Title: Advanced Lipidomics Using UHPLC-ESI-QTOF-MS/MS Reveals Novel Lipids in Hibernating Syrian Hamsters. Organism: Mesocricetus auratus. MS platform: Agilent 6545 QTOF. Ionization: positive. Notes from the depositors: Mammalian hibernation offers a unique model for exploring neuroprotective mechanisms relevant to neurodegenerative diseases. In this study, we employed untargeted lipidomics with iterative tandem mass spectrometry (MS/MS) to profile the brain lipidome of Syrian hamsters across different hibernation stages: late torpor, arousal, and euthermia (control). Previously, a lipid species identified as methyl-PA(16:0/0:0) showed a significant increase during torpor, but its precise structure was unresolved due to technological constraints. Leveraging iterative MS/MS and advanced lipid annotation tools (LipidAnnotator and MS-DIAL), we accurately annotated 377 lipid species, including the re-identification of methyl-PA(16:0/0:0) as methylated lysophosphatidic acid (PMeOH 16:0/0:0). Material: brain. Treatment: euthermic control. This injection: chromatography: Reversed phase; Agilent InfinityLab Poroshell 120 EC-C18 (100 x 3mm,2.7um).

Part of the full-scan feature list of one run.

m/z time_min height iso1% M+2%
939.811 13.67 2.1e4 62 24
861.765 13.67 1.2e4 59 -
913.796 13.67 6.8e3 64 23
887.780 13.70 5.5e3 70 -
823.750 13.80 1.6e4 53 17
782.722 13.80 6.3e3 52 20
849.765 13.85 9.8e3 53 -
875.781 13.87 8.3e3 61 -
967.828 13.89 5.2e3 63 24
989.807 13.90 8.6e3 62 26
837.765 14.04 3.3e4 52 14
796.738 14.04 1.3e4 51 15
941.828 14.05 3.4e4 66 21
900.801 14.05 7.3e3 75 28
915.812 14.07 1.3e4 61 22
863.781 14.09 1.5e4 53 -
889.796 14.10 1.1e4 69 21
851.781 14.29 2.4e4 57 17
810.754 14.29 8.4e3 57 18
877.796 14.30 6.7e3 - -
104.992 14.52 6.3e3 - -
943.844 14.54 5.7e4 61 18
902.817 14.54 1.2e4 61 22
907.771 14.54 5.6e3 64 22
923.746 14.54 5.4e3 57 25
917.828 14.55 2.1e4 63 21
876.801 14.55 5.6e3 - -
891.812 14.57 1.4e4 56 21
865.797 14.59 4.4e4 54 17
824.770 14.59 1.4e4 58 18
829.725 14.59 5.8e3 62 16
879.812 14.89 9.6e3 62 -
130.159 15.02 9.6e3 - -
945.859 15.19 5.4e3 70 27
919.844 15.20 6.2e3 57 -
893.828 15.23 1.9e4 58 17
852.801 15.23 6.2e3 62 20
170.154 15.45 1.5e4 - -
156.138 15.87 8.7e3 - -
921.859 16.00 2.1e4 59 19
880.832 16.00 6.4e3 64 20
138.128 16.17 6.7e3 - -
402.358 16.53 8.1e3 - -
110.097 16.55 8.6e3 - -
111.092 16.57 2.3e4 - -
304.300 16.60 1.2e4 - -
116.144 16.60 6.4e3 - -
139.123 16.72 1.7e4 - -
949.890 16.92 2.3e4 60 19
908.863 16.92 7.3e3 55 25
153.139 16.95 5.2e3 - -
213.009 17.93 7.9e3 - -
241.003 17.95 1.4e4 - -
268.999 17.97 1.2e4 8 -
102.128 17.98 8.7e4 7 -
164.921 18.03 6.4e3 - -
